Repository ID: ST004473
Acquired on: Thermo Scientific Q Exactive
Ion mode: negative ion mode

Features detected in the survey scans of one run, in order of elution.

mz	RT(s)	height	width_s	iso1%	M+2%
263.129	244	4.3e4	7	-	-
116.051	245	4.0e5	7	9	-
250.049	245	3.9e5	4	-	-
329.483	245	3.7e5	7	-	-
313.095	245	3.5e5	6	-	-
195.089	245	3.4e5	6	-	-
328.485	245	3.3e5	7	-	-
219.078	245	3.3e5	7	-	-
330.482	245	2.9e5	7	-	-
196.062	245	2.7e5	4	-	-
188.035	245	2.6e5	7	-	-
255.055	245	2.5e5	6	-	-
93.035	245	2.5e5	12	-	-
106.923	245	2.0e5	7	-	-
124.040	245	1.9e5	7	-	-
156.030	245	1.9e5	4	-	-
154.051	245	1.8e5	9	-	-
217.042	245	1.8e5	4	-	-
409.092	245	1.8e5	6	-	-
165.056	245	1.7e5	7	-	-
271.228	245	1.6e5	6	-	-
184.062	245	1.5e5	6	-	-
229.044	245	1.5e5	6	-	-
351.218	245	1.3e5	9	-	-
279.099	245	1.3e5	6	-	-
140.035	245	1.3e5	6	-	-
170.046	245	1.2e5	6	-	-
267.091	245	1.1e5	6	-	-
213.150	245	1.1e5	6	-	-
231.066	245	1.0e5	6	-	-
185.118	245	1.0e5	7	-	-
155.083	245	9.4e4	6	-	-
150.056	245	9.3e4	11	-	-
128.072	245	9.2e4	7	-	-
257.052	245	9.0e4	6	-	-
187.134	245	9.0e4	7	-	-
373.116	245	8.9e4	6	-	-
283.192	245	8.1e4	6	-	-
243.028	245	8.0e4	6	-	-
349.202	245	8.0e4	4	-	-
311.223	245	7.9e4	7	-	-
227.129	245	7.4e4	6	-	-
199.134	245	7.3e4	7	-	-
92.051	245	6.9e4	7	-	-
332.479	245	6.6e4	6	-	-
327.218	245	5.8e4	6	-	-
116.080	245	5.6e4	40	-	-
381.192	245	5.5e4	6	-	-
313.239	245	5.4e4	12	-	-
285.207	245	4.6e4	8	-	-
168.057	245	4.4e4	21	-	-
239.129	245	4.3e4	17	-	-
125.036	245	4.0e4	24	-	-
248.980	246	4.5e5	9	-	-
301.983	246	4.3e5	7	-	-
762.509	246	3.6e5	7	49	-
303.980	246	3.3e5	9	-	-
462.990	246	3.1e5	7	32	62
250.977	246	3.1e5	7	-	-
123.949	246	3.1e5	9	-	-
125.946	246	3.0e5	9	-	-
738.509	246	2.9e5	7	40	-
356.983	246	2.9e5	7	-	-
247.120	246	2.8e5	6	-	-
246.982	246	2.7e5	7	-	-
354.986	246	2.5e5	7	-	-
355.985	246	2.3e5	6	-	-
165.078	246	2.1e5	7	-	-
299.986	246	2.1e5	7	-	-
460.993	246	2.0e5	7	-	-
108.920	246	1.8e5	9	-	-
283.097	246	1.7e5	6	-	-
327.486	246	1.7e5	7	-	-
331.480	246	1.6e5	6	-	-
790.540	246	1.6e5	7	52	-
305.977	246	1.4e5	6	-	-
409.987	246	1.3e5	7	-	-
324.136	246	1.2e5	7	-	-
357.982	246	1.1e5	6	-	-
137.083	246	1.1e5	7	-	-
127.943	246	1.1e5	7	-	-
333.111	246	1.1e5	7	-	-
515.992	246	1.1e5	7	-	-
358.980	246	1.1e5	6	-	-
263.115	246	1.0e5	7	-	-
517.990	246	9.9e4	7	-	-
183.041	246	9.6e4	6	-	-
209.046	246	9.5e4	7	-	-
489.492	246	9.4e4	6	-	-
407.989	246	9.3e4	6	-	-
277.156	246	9.3e4	7	-	-
252.974	246	8.8e4	9	-	-
466.984	246	8.5e4	6	-	-
353.988	246	8.2e4	6	-	-
714.509	246	7.9e4	7	-	-
490.490	246	7.9e4	6	-	-
110.917	246	6.9e4	6	-	-
742.540	246	6.6e4	7	-	-
458.996	246	6.0e4	7	-	-
178.051	246	5.3e4	10	-	-
519.987	246	4.6e4	6	-	-
110.025	246	4.6e4	12	-	-
352.989	246	4.3e4	6	-	-
816.532	248	3.9e5	7	48	27
844.564	248	3.5e5	9	54	30
71.014	248	2.5e5	29	-	-
868.607	248	2.3e5	7	51	-
840.577	248	2.2e5	7	54	-
840.533	248	2.0e5	6	55	-
864.577	248	1.1e5	6	-	-
342.080	248	1.1e5	9	-	-
868.564	248	7.8e4	6	67	-
297.135	248	6.3e4	6	-	-
892.607	248	5.5e4	7	-	-
820.563	249	1.3e5	13	45	-
344.077	249	4.0e4	7	-	-
193.108	251	6.9e4	6	-	-
250.982	251	5.6e4	16	-	-
136.892	252	3.0e5	19	-	-
792.532	252	2.2e5	10	49	32
187.051	252	2.1e5	9	-	-
76.970	252	1.9e5	25	-	-
816.576	252	1.4e5	10	53	-
210.932	252	1.1e5	40	-	-
95.980	252	1.0e5	22	-	-
844.607	252	8.1e4	12	51	-
96.977	252	5.6e4	29	-	-
97.965	252	4.2e4	16	-	-
179.038	254	1.9e5	59	-	-
171.004	254	8.9e4	66	-	-
119.947	254	8.3e4	13	-	-
257.925	254	5.6e4	18	-	-
156.001	254	5.4e4	45	-	-
132.900	254	5.0e4	17	-	-
172.958	254	4.8e4	34	-	-
166.984	254	4.6e4	41	-	-
818.593	254	4.5e4	9	46	-
330.919	255	3.4e5	16	18	38
208.935	255	2.6e5	43	-	-
116.004	255	1.6e5	63	-	-
224.008	255	1.3e5	69	-	-
216.078	255	1.3e5	38	-	-
118.001	255	1.1e5	61	-	-
312.909	255	1.0e5	43	-	-
169.007	255	9.5e4	57	-	-
152.884	255	7.0e4	15	-	-
150.887	255	6.8e4	16	-	-
202.929	255	5.2e4	60	-	-
107.036	255	4.1e4	28	-	-
254.939	255	4.1e4	94	-	-
181.062	257	2.6e5	9	-	-
98.967	257	2.4e5	45	-	-
258.921	257	1.9e5	18	-	-
173.004	257	1.7e5	67	-	-
200.932	257	1.1e5	72	-	-
222.010	257	9.7e4	66	-	-
276.932	257	9.4e4	18	-	-
276.978	257	9.3e4	20	-	-
329.923	257	6.9e4	16	-	-
174.964	257	5.9e4	54	-	-
183.999	257	5.5e4	146	-	-
182.002	257	5.4e4	89	-	-
96.009	257	4.6e4	39	-	-
92.957	257	4.6e4	59	-	-
130.060	257	4.1e4	28	-	-
219.175	258	4.3e5	134	16	-
128.999	258	1.7e5	32	-	-
252.055	258	1.1e5	40	-	-
226.005	258	6.8e4	67	-	-
220.971	258	4.7e4	35	-	-
92.899	260	4.6e4	19	-	-
405.905	260	4.3e4	7	-	-
531.124	261	9.3e4	10	-	-
533.121	263	8.5e4	10	23	31
442.144	263	6.2e4	10	-	-
406.428	263	4.7e4	9	-	-
172.088	267	1.7e5	37	-	-
91.030	268	5.5e4	29	-	-
124.052	271	2.2e5	10	-	-
205.062	276	4.5e5	9	9	-
187.051	276	1.2e5	10	-	-
241.039	276	7.2e4	10	-	-
80.965	276	4.7e4	97	-	-
148.040	277	3.6e5	116	-	-
237.003	280	5.3e4	57	-	-
136.040	288	6.0e4	22	-	-
158.046	290	2.6e5	12	-	-
109.041	290	1.7e5	44	-	-
305.115	290	4.9e4	25	-	-
335.125	293	1.9e5	24	-	-
184.062	295	8.8e4	26	-	-
371.102	296	8.3e4	26	-	-
514.284	302	5.8e4	66	-	-
70.965	305	4.6e4	44	-	-
257.068	310	4.7e4	13	-	-
885.550	311	1.4e5	69	-	-
606.328	317	4.0e4	15	-	-
349.996	320	5.1e4	34	-	-
886.553	326	8.8e4	67	-	-
356.483	326	4.2e4	44	-	-
